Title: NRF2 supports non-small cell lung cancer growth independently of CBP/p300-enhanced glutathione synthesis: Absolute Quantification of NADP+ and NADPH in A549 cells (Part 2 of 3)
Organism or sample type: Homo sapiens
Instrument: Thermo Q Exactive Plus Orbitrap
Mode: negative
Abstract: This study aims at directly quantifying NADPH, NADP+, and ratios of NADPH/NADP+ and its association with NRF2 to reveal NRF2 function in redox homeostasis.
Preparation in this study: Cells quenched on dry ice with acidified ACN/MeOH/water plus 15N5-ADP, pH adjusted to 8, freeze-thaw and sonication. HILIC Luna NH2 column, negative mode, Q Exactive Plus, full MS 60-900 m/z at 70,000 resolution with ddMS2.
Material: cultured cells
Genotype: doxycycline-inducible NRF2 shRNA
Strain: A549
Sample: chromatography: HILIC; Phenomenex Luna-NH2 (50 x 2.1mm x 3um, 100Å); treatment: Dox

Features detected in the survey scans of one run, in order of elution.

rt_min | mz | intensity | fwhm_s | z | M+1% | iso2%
2.10 | 203.023 | 4.8e5 | 30 | - | - | -
2.10 | 225.065 | 2.6e5 | 4 | - | - | -
2.10 | 293.177 | 1.1e5 | 15 | - | - | -
2.10 | 158.046 | 9.7e4 | 35 | - | - | -
2.10 | 586.058 | 8.8e4 | 3 | - | - | -
2.10 | 280.974 | 7.7e4 | 5 | - | - | -
2.10 | 400.069 | 4.9e5 | 4 | 1 | 10 | -
2.10 | 271.086 | 3.8e5 | 57 | - | - | -
2.10 | 359.015 | 3.0e5 | 26 | - | - | -
2.10 | 155.002 | 2.8e5 | 1 | - | - | -
2.10 | 285.101 | 2.7e5 | 31 | - | - | -
2.10 | 422.051 | 2.7e5 | 6 | - | - | -
2.10 | 329.063 | 2.0e5 | 15 | - | - | -
2.10 | 497.313 | 1.8e5 | 40 | - | - | -
2.10 | 220.011 | 8.7e4 | 34 | - | - | -
2.10 | 512.331 | 8.6e4 | 13 | - | - | -
2.10 | 468.287 | 6.1e4 | 12 | - | - | -
2.11 | 324.083 | 7.5e5 | 4 | 1 | 16 | -
2.11 | 433.297 | 1.6e5 | 13 | 1 | 26 | -
2.11 | 310.068 | 1.4e5 | 5 | - | - | -
2.11 | 498.038 | 1.3e5 | 4 | - | - | -
2.11 | 408.036 | 8.4e4 | 4 | - | - | -
2.11 | 386.054 | 7.8e4 | 4 | - | - | -
2.11 | 449.292 | 7.7e4 | 4 | - | - | -
2.11 | 490.039 | 6.2e4 | 3 | - | - | -
2.11 | 94.981 | 1.4e6 | 6 | - | - | -
2.11 | 76.970 | 4.9e5 | 6 | - | - | -
2.11 | 179.056 | 2.0e5 | 19 | - | - | -
2.11 | 428.068 | 1.3e5 | 5 | - | - | -
2.11 | 157.036 | 1.1e5 | 24 | - | - | -
2.11 | 425.147 | 1.1e5 | 2 | - | - | -
2.11 | 482.073 | 1.0e5 | 4 | - | - | -
2.11 | 340.057 | 8.9e4 | 5 | - | - | -
2.11 | 178.973 | 7.5e4 | 5 | - | - | -
2.11 | 537.344 | 6.1e4 | 3 | - | - | -
2.12 | 122.986 | 2.1e5 | 5 | - | - | -
2.12 | 207.070 | 2.0e5 | 42 | - | - | -
2.12 | 504.055 | 1.8e5 | 4 | - | - | -
2.12 | 128.036 | 1.3e5 | 13 | - | - | -
2.12 | 176.043 | 1.2e5 | 40 | - | - | -
2.12 | 523.329 | 9.5e4 | 16 | - | - | -
2.12 | 176.997 | 9.3e4 | 30 | - | - | -
2.12 | 95.981 | 7.6e4 | 34 | - | - | -
2.12 | 489.143 | 7.5e4 | 3 | - | - | -
2.12 | 344.999 | 6.7e4 | 22 | - | - | -
2.12 | 155.947 | 9.5e5 | 13 | - | - | -
2.12 | 511.329 | 3.2e5 | 29 | - | - | -
2.12 | 195.051 | 2.9e5 | 9 | 1 | 9 | -
2.12 | 155.002 | 2.7e5 | 1 | - | - | -
2.12 | 406.086 | 1.3e5 | 5 | - | - | -
2.12 | 419.282 | 1.0e5 | 12 | - | - | -
2.12 | 189.008 | 7.0e4 | 23 | - | - | -
2.12 | 119.017 | 6.1e4 | 12 | - | - | -
2.13 | 288.066 | 1.9e5 | 13 | - | - | -
2.13 | 580.041 | 8.6e4 | 6 | - | - | -
2.13 | 330.054 | 8.6e4 | 15 | - | - | -
2.13 | 141.028 | 8.3e4 | 11 | - | - | -
2.13 | 362.978 | 8.1e4 | 4 | - | - | -
2.13 | 132.982 | 1.1e6 | 6 | - | - | -
2.13 | 486.048 | 2.3e5 | 14 | - | - | -
2.13 | 350.041 | 1.7e5 | 17 | - | - | -
2.14 | 410.062 | 9.2e4 | 14 | - | - | -
2.14 | 80.965 | 7.2e4 | 4 | - | - | -
2.15 | 60.020 | 6.2e4 | 2 | - | - | -
2.16 | 73.030 | 5.1e5 | 13 | - | - | -
2.16 | 193.054 | 1.7e5 | 68 | - | - | -
2.16 | 236.992 | 1.9e5 | 29 | - | - | -
2.17 | 344.033 | 1.5e5 | 12 | 1 | 17 | -
2.17 | 210.089 | 1.0e5 | 14 | - | - | -
2.17 | 143.046 | 8.2e4 | 11 | - | - | -
2.17 | 160.008 | 7.6e4 | 12 | - | - | -
2.17 | 426.027 | 6.3e4 | 11 | - | - | -
2.17 | 328.059 | 1.8e6 | 16 | - | - | -
2.17 | 272.089 | 1.1e6 | 15 | 1 | 12 | -
2.17 | 84.952 | 9.9e5 | 3 | - | - | -
2.17 | 210.932 | 1.8e5 | 77 | - | - | -
2.17 | 254.079 | 1.6e5 | 14 | 1 | 21 | -
2.18 | 172.082 | 2.3e5 | 8 | - | - | -
2.18 | 228.099 | 7.4e4 | 13 | - | - | -
2.18 | 216.972 | 6.6e4 | 4 | - | - | -
2.19 | 84.951 | 1.0e6 | 4 | - | - | -
2.19 | 404.045 | 6.9e5 | 15 | 1 | 15 | -
2.19 | 308.082 | 2.6e5 | 14 | 1 | 11 | -
2.19 | 306.095 | 1.4e5 | 15 | - | - | -
2.19 | 247.041 | 1.0e5 | 18 | - | - | -
2.19 | 432.044 | 6.5e4 | 14 | - | - | -
2.20 | 135.972 | 5.9e5 | 3 | - | - | -
2.20 | 202.027 | 3.5e5 | 26 | 1 | 19 | -
2.21 | 256.919 | 1.0e5 | 46 | - | - | -
2.21 | 94.981 | 1.1e6 | 3 | - | - | -
2.21 | 141.012 | 3.9e5 | 6 | - | - | -
2.21 | 112.986 | 3.0e5 | 20 | - | - | -
2.22 | 132.982 | 1.1e6 | 10 | - | - | -
2.22 | 241.060 | 3.7e5 | 5 | 1 | 11 | -
2.22 | 339.028 | 6.0e4 | 4 | - | - | -
2.23 | 65.015 | 1.1e6 | 5 | - | - | -
2.23 | 263.041 | 1.0e5 | 4 | - | - | -
2.23 | 217.023 | 8.4e4 | 14 | - | - | -
2.23 | 80.965 | 8.1e4 | 5 | - | - | -
2.24 | 235.953 | 1.1e5 | 69 | - | - | -
